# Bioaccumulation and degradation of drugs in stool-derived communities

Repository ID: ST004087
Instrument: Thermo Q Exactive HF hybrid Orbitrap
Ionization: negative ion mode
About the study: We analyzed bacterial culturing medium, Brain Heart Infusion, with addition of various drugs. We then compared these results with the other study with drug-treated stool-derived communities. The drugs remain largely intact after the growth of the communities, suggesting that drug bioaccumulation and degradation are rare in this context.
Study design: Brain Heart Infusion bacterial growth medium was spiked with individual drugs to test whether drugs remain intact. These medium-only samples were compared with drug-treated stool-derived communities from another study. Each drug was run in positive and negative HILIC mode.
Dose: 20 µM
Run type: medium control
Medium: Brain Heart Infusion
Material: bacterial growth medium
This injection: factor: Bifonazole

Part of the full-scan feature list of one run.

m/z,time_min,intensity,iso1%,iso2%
396.054,2.71,3.2e5,-,-
61.279,2.71,3.1e5,-,-
313.152,2.71,2.8e5,-,-
201.099,2.71,2.7e5,-,-
276.102,2.71,2.3e5,-,-
260.114,2.71,2.1e5,-,-
275.144,2.71,1.6e5,-,-
309.109,2.72,1.3e6,-,-
295.094,2.72,1.2e6,-,-
182.057,2.72,9.0e5,-,-
375.189,2.72,4.0e5,-,-
266.078,2.72,3.8e5,-,-
663.300,2.72,3.1e5,-,-
294.110,2.72,2.9e5,-,-
385.257,2.72,2.8e5,-,-
366.131,2.72,2.7e5,-,-
372.105,2.72,2.6e5,-,-
459.210,2.72,2.5e5,-,-
359.108,2.72,2.4e5,-,-
115.087,2.72,2.3e5,-,-
117.691,2.72,1.9e5,-,-
185.006,2.72,1.9e5,-,-
99.925,2.72,1.7e5,-,-
91.019,2.72,1.5e5,-,-
190.994,2.72,1.4e5,-,-
273.073,2.72,1.4e5,-,-
613.267,2.72,1.4e6,40,-
369.043,2.72,1.4e6,-,-
288.120,2.72,7.1e5,-,-
607.215,2.72,6.2e5,-,-
379.173,2.72,6.2e5,-,-
569.295,2.72,4.5e5,-,-
380.146,2.72,2.6e5,-,-
357.178,2.72,2.2e5,-,-
402.200,2.72,1.9e5,-,-
334.108,2.72,1.9e5,-,-
494.200,2.72,1.9e5,-,-
132.066,2.72,1.9e5,-,-
415.147,2.72,1.7e5,-,-
145.014,2.72,1.3e5,-,-
